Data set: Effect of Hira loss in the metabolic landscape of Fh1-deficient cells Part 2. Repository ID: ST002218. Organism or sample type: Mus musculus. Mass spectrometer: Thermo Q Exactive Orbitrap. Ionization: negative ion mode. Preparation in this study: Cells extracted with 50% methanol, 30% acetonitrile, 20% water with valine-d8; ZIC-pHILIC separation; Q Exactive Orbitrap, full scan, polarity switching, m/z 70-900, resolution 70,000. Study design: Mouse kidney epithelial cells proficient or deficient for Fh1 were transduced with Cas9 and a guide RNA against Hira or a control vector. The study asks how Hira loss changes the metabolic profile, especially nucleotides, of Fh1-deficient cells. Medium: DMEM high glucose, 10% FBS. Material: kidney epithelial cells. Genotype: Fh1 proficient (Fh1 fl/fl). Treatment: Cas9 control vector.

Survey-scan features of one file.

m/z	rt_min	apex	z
335.096	9.49	1.7e6	1
271.004	9.49	1.6e6	-
305.075	9.51	1.6e6	-
129.092	9.51	1.3e6	-
126.012	9.56	1.4e6	-
124.007	9.58	2.9e8	-
130.051	9.58	2.3e6	1
499.052	9.58	1.6e6	1
88.040	9.60	4.6e6	-
125.007	9.60	2.3e6	-
130.062	9.60	1.1e6	-
249.022	9.62	1.3e7	1
124.013	9.62	1.2e6	-
88.040	9.64	1.9e7	1
304.071	9.64	1.8e7	-
126.003	9.64	1.3e7	1
125.011	9.64	6.4e6	-
89.024	9.64	4.6e6	-
124.002	9.64	2.5e6	-
79.957	9.64	1.2e6	-
124.012	9.66	2.2e6	1
125.004	9.66	1.2e6	-
506.125	9.68	1.2e6	1
381.111	9.70	1.1e7	1
310.126	9.72	2.5e6	1
91.022	9.72	2.4e6	1
165.019	9.72	2.1e6	1
124.003	9.72	1.6e6	-
121.030	9.72	1.5e6	-
88.040	9.74	3.6e7	-
130.062	9.74	8.8e6	1
436.159	9.74	2.2e6	1
242.080	9.74	2.1e6	1
316.117	9.74	1.1e6	1
387.166	9.76	6.6e6	1
302.101	9.76	1.4e6	1
318.096	9.78	5.3e7	1
171.006	9.78	3.2e7	1
256.096	9.78	6.8e6	1
197.022	9.78	5.7e6	1
226.049	9.78	1.8e6	1
428.110	9.78	1.2e6	1
154.062	9.80	3.9e7	1
334.126	9.80	4.2e6	1
91.022	9.80	2.4e6	-
411.166	9.82	1.2e6	1
91.022	9.87	2.5e6	-
143.108	9.87	2.3e6	-
87.045	9.89	1.3e6	-
161.057	9.91	1.5e6	1
288.120	9.97	1.7e7	1
101.061	9.99	7.7e6	-
231.099	10.01	1.1e6	1
108.013	10.03	3.0e6	1
288.076	10.03	1.8e6	1
129.092	10.03	1.1e6	-
93.035	10.07	1.7e6	-
166.054	10.12	5.5e6	-
325.126	10.20	1.1e6	1
168.043	10.26	1.9e6	1
91.022	10.28	2.3e6	-
128.035	10.32	1.2e7	1
101.072	10.32	1.3e6	-
145.062	10.35	4.6e8	1
127.051	10.35	2.1e7	1
291.131	10.35	1.1e7	1
146.059	10.35	3.5e6	1
125.036	10.35	1.8e6	-
87.045	10.35	1.3e6	-
107.025	10.35	1.1e6	-
101.061	10.37	8.0e6	1
313.113	10.37	7.3e6	-
96.970	10.37	1.3e6	-
98.025	10.37	1.2e6	-
356.150	10.39	4.1e6	-
145.057	10.39	2.8e6	-
145.044	10.39	1.3e6	-
129.092	10.39	1.2e6	-
145.079	10.39	1.1e6	-
167.044	10.39	1.0e6	-
131.046	10.45	7.0e6	1
93.035	10.45	1.7e6	-
88.040	10.51	2.3e6	1
87.045	10.51	1.3e6	-
102.056	10.53	1.1e6	1
166.054	10.60	4.7e6	-
118.051	10.66	1.1e6	1
104.035	10.68	1.2e7	-
87.045	10.68	1.2e6	-
121.030	10.68	1.2e6	1
664.119	10.70	3.8e6	1
74.025	10.70	3.1e6	1
94.981	10.70	1.7e6	-
286.060	10.72	1.7e6	1
101.061	10.74	7.7e6	-
74.025	10.74	5.4e6	1
237.125	10.74	3.5e6	1
346.056	10.74	3.2e6	1
170.997	10.74	2.1e6	1
305.099	10.74	1.5e6	-
104.035	10.76	4.9e7	1
217.083	10.78	3.7e6	1
88.040	10.80	1.3e6	-
306.077	10.83	1.6e8	1
662.103	10.85	9.5e6	1
613.161	10.85	4.3e6	1
540.054	10.85	2.6e6	1
218.067	10.87	4.8e6	1
152.535	10.89	1.2e6	2
88.040	10.89	1.2e6	-
274.105	10.91	1.6e6	1
521.133	10.93	3.9e6	1
809.157	10.93	1.3e6	1
214.049	10.95	1.8e7	1
146.041	10.95	3.0e6	-
161.046	10.97	1.8e6	-
293.099	10.97	1.2e6	-
146.046	10.99	4.5e8	1
128.035	10.99	3.6e7	1
102.056	10.99	3.3e7	1
147.043	10.99	2.0e6	-
275.089	10.99	1.0e6	1
315.081	11.01	2.6e6	1
87.045	11.01	1.2e6	-
357.134	11.01	1.2e6	1
188.056	11.05	4.4e6	1
129.092	11.05	1.2e6	-
231.062	11.07	3.0e7	1
101.061	11.07	8.1e6	1
488.163	11.07	1.4e6	1
87.045	11.07	1.4e6	-
247.094	11.09	1.5e7	1
302.100	11.09	3.5e6	1
91.022	11.09	2.5e6	-
329.112	11.11	1.4e6	1
261.073	11.14	1.7e7	1
78.959	11.14	1.3e6	-
121.030	11.14	1.2e6	-
304.115	11.16	1.3e7	1
96.970	11.18	2.9e7	-
93.035	11.18	1.7e6	-
244.059	11.22	5.2e7	1
96.970	11.22	3.6e7	-
182.059	11.22	3.0e7	1
280.036	11.22	4.7e6	1
122.985	11.22	3.8e6	1
427.126	11.22	3.7e6	1
548.191	11.22	2.5e6	1
365.125	11.22	1.5e6	1
95.962	11.22	1.4e6	1
78.959	11.24	3.5e6	-
152.012	11.24	3.5e6	1
168.043	11.24	2.7e6	1
228.064	11.24	2.0e6	1
226.049	11.24	1.2e6	1
242.080	11.24	1.1e6	1
132.030	11.28	1.3e8	1
88.040	11.28	5.3e6	1
315.097	11.28	2.7e6	1
115.004	11.28	2.1e6	1
114.020	11.28	1.3e6	1
129.092	11.30	1.1e6	-
88.040	11.36	3.8e6	-
174.041	11.38	1.2e7	1
115.004	11.38	1.6e6	-
101.061	11.49	7.8e6	-
96.970	11.55	4.9e6	-
134.047	11.57	2.0e6	1
91.022	11.59	2.5e6	1
112.041	11.59	1.5e6	1
87.045	11.59	1.3e6	-
129.092	11.59	1.1e6	-
185.057	11.62	1.4e6	1
166.054	11.66	2.9e6	-
175.025	11.68	3.3e6	1
87.009	11.68	1.2e6	-
129.092	11.70	1.1e6	-
203.067	11.72	5.3e6	1
229.083	11.72	4.1e6	1
93.035	11.72	1.7e6	-
171.006	11.74	8.1e6	1
146.046	11.74	8.0e6	1
233.078	11.74	4.0e6	1
215.033	11.76	3.8e6	1
253.050	11.76	2.0e6	1
145.062	11.76	1.8e6	1
239.017	11.76	1.7e6	1
179.056	11.78	6.3e7	1
359.120	11.78	1.2e7	1
258.038	11.78	6.3e6	1
367.105	11.78	3.8e6	1
323.029	11.78	2.8e6	1
161.046	11.78	2.4e6	1
366.109	11.78	1.1e6	-
117.019	11.80	2.2e7	1
147.030	11.80	9.7e6	1
129.019	11.80	1.7e6	1
274.105	11.80	1.4e6	1
277.033	11.80	1.3e6	1
168.991	11.82	2.4e7	1
96.970	11.82	2.0e7	-
313.045	11.82	4.8e6	1
246.968	11.82	2.4e6	-
349.054	11.82	2.2e6	1
476.075	11.82	1.5e6	-
392.566	11.82	1.5e6	-
338.989	11.84	2.0e7	1
78.959	11.84	2.4e6	-
341.005	11.84	1.0e6	-
93.035	11.89	1.6e6	-
606.075	11.91	7.0e7	1
210.029	11.91	2.6e7	1
421.065	11.91	4.3e6	1
78.959	11.91	2.9e6	-
302.534	11.91	2.0e6	2
192.018	11.91	1.9e6	1
632.101	11.91	1.8e6	1
268.916	11.91	1.7e6	-
194.906	11.91	1.2e6	-
278.982	11.91	1.1e6	-
101.024	11.99	8.7e6	1
194.997	11.99	4.9e6	1
145.014	12.01	3.2e7	1
613.141	12.01	2.2e6	1
101.025	12.03	9.0e6	1
229.012	12.08	3.4e6	1
333.060	12.12	1.0e7	1
200.986	12.12	1.1e6	1
196.895	12.14	2.9e6	-
326.989	12.14	1.3e6	-
87.045	12.14	1.2e6	-
115.076	12.16	2.7e6	-
121.030	12.16	1.1e6	-
334.880	12.20	1.1e6	-
96.970	12.22	2.5e8	1
194.946	12.22	1.8e8	1
176.936	12.22	9.0e7	1
292.924	12.22	5.1e7	1
78.959	12.22	2.2e7	-
390.901	12.22	8.9e6	-
158.925	12.22	3.4e6	-
488.877	12.22	3.1e6	-
254.913	12.22	1.3e6	-
426.023	12.24	5.6e6	-
512.823	12.24	3.1e6	1
414.846	12.24	2.4e6	1
586.855	12.24	1.4e6	-
128.035	12.28	1.9e6	-
89.024	12.35	1.6e6	1
133.014	12.39	1.5e8	1
115.004	12.39	1.2e7	1
230.991	12.39	1.7e6	-
259.022	12.41	2.1e6	1
96.961	12.47	1.9e6	-
412.883	12.52	1.6e6	-
129.092	12.52	1.2e6	-
168.991	12.60	5.0e6	1
357.000	12.60	1.3e6	-
189.052	12.60	1.2e6	1
152.986	12.62	6.9e6	1
266.968	12.62	1.7e6	1
289.033	12.66	1.3e6	-
87.045	12.66	1.2e6	-
96.970	12.73	3.2e7	-
101.061	12.73	7.4e6	-
93.035	12.73	1.6e6	-
565.048	12.75	4.3e7	1
282.020	12.75	1.2e6	2
78.959	12.81	2.1e6	-
184.002	12.83	2.3e6	1
87.045	12.83	1.2e6	-
129.092	12.85	1.1e6	-
175.036	12.87	1.3e6	1
425.081	12.89	3.1e6	1
402.995	12.92	5.4e6	1
505.988	12.94	4.9e7	1
527.957	12.94	2.9e6	1
603.966	12.94	2.9e6	1
426.023	12.94	2.1e6	1
263.475	12.94	1.2e6	2
170.997	12.96	1.2e6	1
96.960	12.98	3.8e6	-
259.022	13.00	7.0e6	1
357.000	13.00	2.8e6	1
101.061	13.06	7.4e6	-
216.981	13.06	1.2e6	1
196.895	13.08	2.9e6	-
184.986	13.10	4.8e6	1
96.970	13.12	1.5e7	-
129.092	13.15	1.1e6	-
87.045	13.21	1.3e6	-
96.960	13.23	4.9e6	-
402.011	13.25	1.2e6	1
184.958	13.33	6.3e6	1
611.145	13.36	3.6e6	1
305.069	13.36	1.2e6	2
96.960	13.42	5.9e6	-
96.969	13.44	9.9e6	-
138.971	13.44	3.5e6	1
94.981	13.44	1.4e6	-
282.953	13.48	2.9e6	1
194.937	13.48	2.1e6	-
166.975	13.50	2.0e6	1
261.073	13.50	1.6e6	1
129.092	13.50	1.1e6	-
264.942	13.53	5.5e6	1
101.061	13.55	7.5e6	-
194.927	13.57	3.1e7	1
115.077	13.57	2.6e6	-
98.956	13.57	2.2e6	-
216.909	13.57	1.9e6	-
96.960	13.61	4.6e7	-
173.009	13.61	5.8e6	1
129.019	13.61	2.1e6	1
482.962	13.73	1.8e7	1
196.895	13.95	2.6e6	-
96.970	13.97	7.3e6	-
111.009	14.03	1.1e6	1
481.978	14.07	2.8e6	-
87.045	14.07	1.2e6	-
194.946	14.11	1.8e6	-
191.020	14.18	2.4e7	1
101.061	14.24	7.2e6	-
96.970	14.35	5.3e6	-
129.092	14.39	1.1e6	-
579.028	14.41	8.7e6	1
170.943	14.45	2.1e6	1
338.989	14.51	1.1e6	1
101.061	14.56	7.0e6	-
101.061	14.66	7.1e6	-
96.970	14.66	4.7e6	-
101.061	14.94	7.1e6	-
87.045	14.96	1.2e6	-
225.008	15.00	1.6e6	1
237.008	15.09	2.3e6	1
145.098	15.26	6.7e6	1
96.970	15.26	3.7e6	-
237.125	15.26	1.3e6	1
194.906	15.26	1.2e6	-
116.929	15.43	2.0e6	-
91.022	15.58	2.3e6	-
196.976	15.58	1.3e6	1
157.123	15.66	2.4e6	-
173.104	15.68	9.7e6	1
101.061	15.68	7.2e6	-
131.083	15.68	1.1e6	1
91.022	15.85	2.3e6	-
101.061	15.92	6.8e6	1
115.077	15.92	2.3e6	-
93.035	15.92	1.6e6	-
91.022	16.13	2.3e6	-
101.061	16.30	6.8e6	-
91.022	16.43	2.2e6	-
96.970	16.47	2.4e6	-
91.022	16.60	2.2e6	-
96.970	16.62	2.2e6	-
91.022	16.85	2.2e6	-
101.061	17.09	6.6e6	-
91.022	17.35	2.2e6	-
96.970	17.37	1.7e6	-
101.061	17.54	6.6e6	-
100.986	17.67	3.5e6	-
115.077	17.71	2.3e6	-
80.012	17.73	2.8e6	-
101.061	17.75	7.1e6	-
91.022	17.75	2.4e6	-
362.892	17.86	1.8e6	-
167.961	17.86	1.3e6	-
182.989	17.86	1.1e6	-
268.925	17.88	2.9e7	1
206.950	17.88	1.4e7	-
140.978	17.88	8.9e6	-
378.886	17.88	4.3e6	-
96.988	17.88	3.2e6	-
348.388	17.88	3.1e6	2
145.984	17.88	3.1e6	-
124.002	17.88	2.5e6	-
389.878	17.88	2.1e6	-
601.807	17.88	1.5e6	-
164.978	17.88	1.3e6	-
696.780	17.88	1.3e6	-
402.884	17.88	1.2e6	-
228.920	17.88	1.1e6	-
334.897	17.90	9.8e7	1
347.886	17.90	3.3e7	1
367.882	17.90	3.3e7	1
506.832	17.90	2.7e7	1
184.968	17.90	2.4e7	-
144.975	17.90	2.2e7	-
312.915	17.90	1.4e7	1
272.922	17.90	1.4e7	1
484.851	17.90	9.1e6	-
559.815	17.90	6.8e6	1
632.793	17.90	3.8e6	1
314.900	17.90	3.1e6	-
579.810	17.90	2.9e6	1
401.370	17.90	2.9e6	1
771.744	17.90	2.6e6	1
190.955	17.90	2.5e6	-
296.919	17.90	2.0e6	-
